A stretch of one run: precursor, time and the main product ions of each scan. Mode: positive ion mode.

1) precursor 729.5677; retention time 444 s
(71.089,4)
(85.107,9)
(89.065,40)
(99.121,3)
(111.123,3)
(113.136,9)
(117.096,11)
(127.155,9)
(131.077,5)
(133.092,100)
(134.096,9)
(135.105,3)
(141.170,4)
(161.126,5)
(175.104,5)
(177.120,47)
(178.121,5)
(183.218,15)
(221.146,8)
(227.245,5)
(265.180,4)
(271.276,7)
(309.200,3)
(315.304,8)
(327.211,3)
(384.262,4)
(428.295,3)
(450.305,3)
(663.494,6)
(664.493,3)
(680.459,4)
(695.433,3)
(697.437,3)
(726.502,8)
(727.483,3)
(729.563,4)

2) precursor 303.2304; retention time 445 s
(71.018,21)
(89.028,100)
(90.031,5)
(99.013,14)
(145.092,28)

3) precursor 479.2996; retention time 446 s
(85.105,5)
(89.065,13)
(109.011,3)
(133.093,22)
(137.006,45)
(147.026,7)
(148.045,3)
(163.021,3)
(175.024,3)
(177.119,6)
(183.221,3)
(191.018,22)
(193.073,3)
(201.003,10)
(219.015,100)
(220.018,11)
(237.027,10)
(239.161,3)
(275.082,5)
(283.186,10)
(293.091,7)
(295.083,2)
(296.202,2)
(349.159,8)
(465.403,4)
(476.327,7)
(477.340,10)

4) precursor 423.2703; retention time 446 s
(134.990,11)
(153.002,45)
(162.987,34)
(180.998,100)
(182.002,5)
(199.009,16)
(237.063,5)

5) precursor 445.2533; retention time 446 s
(179.076,6)
(259.046,6)
(315.111,8)
(333.122,5)
(343.180,2)
(389.188,11)
(390.191,2)
(443.355,100)
(445.253,25)

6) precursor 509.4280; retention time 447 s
(71.091,5)
(85.106,9)
(89.065,36)
(90.069,3)
(97.106,3)
(107.075,4)
(113.140,3)
(117.098,2)
(127.155,3)
(133.092,52)
(134.093,4)
(141.169,2)
(177.121,22)
(180.997,5)
(183.219,5)
(195.130,2)
(205.100,6)
(207.064,2)
(251.090,4)
(274.192,5)
(283.186,3)
(296.206,100)
(296.709,27)
(297.208,8)
(297.713,3)
(298.204,3)
(318.224,3)
(321.146,2)
(327.213,4)
(339.105,2)
(367.101,7)
(385.110,3)
(397.176,2)
(441.176,7)
(442.181,3)
(507.329,5)

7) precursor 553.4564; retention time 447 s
(71.090,4)
(85.105,13)
(87.050,4)
(89.065,61)
(90.068,5)
(99.121,5)
(107.074,4)
(111.118,2)
(112.126,3)
(113.138,4)
(117.094,6)
(127.155,7)
(131.078,4)
(133.092,100)
(134.096,10)
(141.171,3)
(161.074,2)
(161.124,2)
(177.119,40)
(178.122,5)
(180.999,3)
(183.218,12)
(195.132,3)
(221.148,6)
(227.251,4)
(239.160,3)
(271.275,4)
(318.218,5)
(327.216,5)
(340.234,98)
(340.738,37)
(341.237,6)
(371.248,7)
(372.246,3)
(504.346,3)
(551.386,3)

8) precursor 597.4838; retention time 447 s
(71.091,6)
(83.089,4)
(85.106,14)
(89.064,53)
(90.067,4)
(99.120,5)
(117.098,7)
(127.154,7)
(133.092,100)
(134.096,8)
(141.171,4)
(177.120,38)
(178.125,5)
(183.220,18)
(221.149,6)
(227.248,4)
(245.240,4)
(246.016,9)
(271.277,4)
(274.052,8)
(281.261,6)
(299.272,4)
(302.080,8)
(318.219,4)
(330.112,6)
(371.241,4)
(384.216,4)
(384.263,61)
(384.762,27)
(385.264,9)
(415.271,6)
(442.245,8)
(442.748,4)
(443.246,5)
(548.382,4)
(595.404,4)

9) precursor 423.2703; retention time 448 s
(134.991,12)
(153.002,49)
(162.987,35)
(180.998,100)
(182.002,4)
(199.010,16)
(237.063,4)

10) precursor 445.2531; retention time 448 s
(179.076,3)
(259.047,3)
(315.111,4)
(333.122,2)
(389.188,5)
(443.355,100)
(445.252,11)

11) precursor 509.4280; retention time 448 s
(71.090,8)
(85.107,18)
(89.065,54)
(99.120,4)
(107.076,3)
(117.098,3)
(127.153,5)
(133.092,90)
(134.094,6)
(177.121,34)
(178.126,6)
(180.998,5)
(183.220,8)
(195.130,4)
(205.099,6)
(239.152,5)
(251.094,4)
(271.277,4)
(274.197,4)
(274.695,3)
(283.187,6)
(296.206,100)
(296.708,28)
(297.211,11)
(321.134,3)
(327.215,13)
(340.233,3)
(362.243,3)
(367.101,6)
(369.189,3)
(385.112,3)
(441.173,12)
(442.184,3)
(465.415,4)
(507.335,12)
(509.430,5)

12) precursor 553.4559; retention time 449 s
(71.091,5)
(85.107,13)
(87.049,4)
(89.065,56)
(107.075,3)
(113.137,4)
(117.096,5)
(127.155,8)
(133.092,100)
(134.095,10)
(141.173,3)
(175.108,2)
(177.089,2)
(177.120,38)
(178.122,5)
(180.999,3)
(183.217,11)
(221.148,7)
(227.248,3)
(239.158,2)
(271.275,3)
(315.306,5)
(318.222,5)
(327.218,4)
(340.234,53)
(340.737,20)
(341.203,2)
(341.240,5)
(362.246,3)
(371.242,7)
(384.260,3)
(504.349,3)
(509.425,4)
(550.386,3)
(551.353,2)
(551.664,2)

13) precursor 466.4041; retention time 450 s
(71.090,18)
(85.107,24)
(89.065,74)
(97.105,5)
(99.124,5)
(107.075,5)
(109.104,3)
(113.137,7)
(131.075,5)
(133.092,86)
(134.098,4)
(134.993,5)
(153.001,17)
(161.072,17)
(161.102,4)
(162.986,11)
(177.121,26)
(180.997,100)
(183.220,9)
(195.128,8)
(199.007,22)
(207.029,4)
(237.063,16)
(252.177,50)
(253.183,11)
(283.184,18)
(289.171,5)
(293.125,4)
(311.140,4)
(321.135,6)

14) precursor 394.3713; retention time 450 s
(71.081,12)
(85.105,19)
(89.064,79)
(105.038,13)
(133.094,68)
(145.108,17)
(151.104,20)
(177.120,20)
(195.131,100)
(196.133,15)
(207.025,16)
(228.947,18)
(230.159,13)
(377.349,16)
(391.271,14)

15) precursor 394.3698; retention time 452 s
(89.065,60)
(133.092,100)
(149.064,15)
(151.101,28)
(157.107,15)
(177.121,20)
(195.131,79)
(230.162,18)
(277.112,16)
(377.342,36)

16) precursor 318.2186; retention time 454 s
(105.038,27)
(106.042,18)
(145.022,14)
(148.063,5)
(149.066,53)
(150.069,55)
(151.074,6)
(161.071,15)
(163.036,19)
(181.043,7)
(183.086,16)
(205.100,9)
(207.064,33)
(225.075,9)
(227.114,20)
(233.083,13)
(251.090,47)
(275.205,5)
(277.107,20)
(278.112,7)
(296.203,12)
(296.709,5)
(318.217,100)

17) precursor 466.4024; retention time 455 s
(71.090,17)
(85.106,17)
(89.064,71)
(97.105,7)
(107.077,4)
(109.107,5)
(113.139,5)
(117.098,5)
(127.157,5)
(133.091,100)
(134.095,9)
(151.100,5)
(159.123,4)
(161.072,9)
(162.987,6)
(177.120,34)
(178.125,4)
(180.996,34)
(183.217,4)
(239.160,9)
(252.176,16)
(255.074,4)
(283.189,20)
(431.255,5)
(431.331,4)

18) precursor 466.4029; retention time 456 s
(71.091,9)
(85.107,11)
(87.047,7)
(89.064,88)
(127.151,5)
(133.091,100)
(134.096,9)
(162.987,4)
(177.120,17)
(178.123,5)
(180.998,9)
(183.218,6)
(195.131,7)
(252.172,5)
(274.189,5)
(283.185,6)
(284.191,4)
(421.363,6)
(433.263,4)

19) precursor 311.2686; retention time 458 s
(105.038,34)
(149.065,100)
(311.269,52)

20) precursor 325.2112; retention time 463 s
(184.212,12)
(186.229,100)
(187.231,12)
(215.031,3)
(233.042,2)
(269.145,3)
(325.213,20)

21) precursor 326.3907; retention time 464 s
(184.213,2)
(186.228,24)
(187.232,2)
(326.390,100)

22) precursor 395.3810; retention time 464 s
(81.074,22)
(89.063,12)
(91.060,9)
(95.091,18)
(105.074,24)
(107.091,20)
(109.106,13)
(111.122,8)
(117.075,13)
(119.092,10)
(121.108,13)
(123.122,13)
(131.091,26)
(133.106,45)
(135.125,21)
(137.139,9)
(143.090,14)
(145.106,96)
(146.110,13)
(147.123,55)
(148.127,11)
(149.137,14)
(157.107,25)
(159.123,96)
(160.127,20)
(161.138,13)
(163.153,10)
(173.140,29)
(185.141,12)
(187.155,17)
(199.157,13)
(213.170,18)
(227.183,11)
(241.203,15)
(255.220,16)
(395.382,100)

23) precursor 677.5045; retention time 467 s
(337.117,21)
(338.120,3)
(365.149,43)
(366.152,8)
(675.482,2)
(677.505,100)

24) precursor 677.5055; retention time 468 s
(337.117,29)
(338.120,6)
(365.150,71)
(366.154,13)
(367.152,2)
(677.505,100)

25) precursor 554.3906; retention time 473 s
(89.063,2)
(321.163,1)
(327.223,1)
(551.379,6)
(551.874,2)
(554.391,100)

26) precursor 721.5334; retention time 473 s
(133.093,2)
(337.116,4)
(365.147,2)
(718.509,4)
(718.562,2)
(719.463,5)
(721.533,100)

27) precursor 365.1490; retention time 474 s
(243.111,5)
(365.150,100)

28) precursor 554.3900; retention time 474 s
(133.087,3)
(389.257,2)
(551.391,5)
(551.832,1)
(551.881,1)
(554.390,100)

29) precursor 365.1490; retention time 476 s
(105.035,8)
(243.107,4)
(365.148,100)

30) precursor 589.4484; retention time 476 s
(393.368,2)
(411.376,100)
(412.380,25)
(413.382,3)
(429.389,4)
(589.449,69)

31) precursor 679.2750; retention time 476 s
(337.117,46)
(338.122,9)
(365.149,100)
(366.152,19)
(367.156,3)
(677.504,52)

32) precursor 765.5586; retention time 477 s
(337.117,8)
(365.156,1)
(366.156,1)
(449.239,1)
(449.319,24)
(450.323,6)
(451.285,11)
(452.286,3)
(763.540,2)
(765.557,100)

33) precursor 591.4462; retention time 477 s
(393.366,2)
(411.376,100)
(412.379,34)
(413.385,4)
(429.387,4)
(589.447,31)
(591.453,2)

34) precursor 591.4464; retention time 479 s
(393.364,4)
(411.377,100)
(412.381,29)
(413.385,5)
(429.387,3)
(589.449,47)
(591.455,4)

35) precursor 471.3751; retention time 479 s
(107.089,5)
(261.117,6)
(369.321,7)
(411.339,14)
(435.342,5)
(437.360,4)
(453.358,6)
(468.347,4)
(469.353,7)
(471.379,100)

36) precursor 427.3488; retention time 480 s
(105.039,8)
(121.103,6)
(123.122,5)
(339.286,6)
(340.279,10)
(341.297,7)
(381.324,14)
(382.329,6)
(427.349,100)

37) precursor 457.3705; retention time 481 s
(119.088,1)
(121.105,3)
(133.105,2)
(135.117,1)
(137.103,2)
(137.137,2)
(147.123,1)
(149.066,2)
(161.137,3)
(173.138,1)
(175.156,3)
(187.156,3)
(189.171,3)
(191.189,1)
(193.162,3)
(203.150,2)
(215.150,2)
(217.198,1)
(233.161,1)
(243.221,1)
(259.215,2)
(299.247,2)
(369.334,2)
(403.348,4)
(421.362,25)
(422.366,10)
(423.370,3)
(437.356,8)
(438.359,2)
(439.369,11)
(440.377,2)
(455.368,59)
(457.366,100)

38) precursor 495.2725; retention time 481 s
(327.080,3)
(383.144,8)
(384.145,3)
(439.207,46)
(440.214,8)
(492.312,3)
(493.344,55)
(495.274,100)

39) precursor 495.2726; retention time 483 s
(85.105,5)
(89.063,6)
(133.093,8)
(251.038,7)
(365.208,7)
(383.151,6)
(384.143,5)
(385.162,17)
(439.208,48)
(440.210,13)
(441.224,37)
(442.218,8)
(493.342,51)
(495.274,100)

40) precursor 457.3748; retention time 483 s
(105.038,5)
(121.105,11)
(133.105,10)
(135.123,9)
(147.122,5)
(149.066,5)
(161.137,9)
(175.153,6)
(187.156,5)
(203.149,4)
(215.149,9)
(377.334,5)
(403.348,5)
(419.341,5)
(421.362,76)
(422.366,27)
(437.307,5)
(437.353,16)
(439.373,23)
(440.373,8)
(455.365,100)

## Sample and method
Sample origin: Homo sapiens
Acquired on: maXis
Preparation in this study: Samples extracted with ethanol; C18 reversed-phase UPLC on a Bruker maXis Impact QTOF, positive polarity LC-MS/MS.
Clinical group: healthy late preterm infant
Method: C18 RP-UPLC maXis Impact positive mode
Material: skin swab
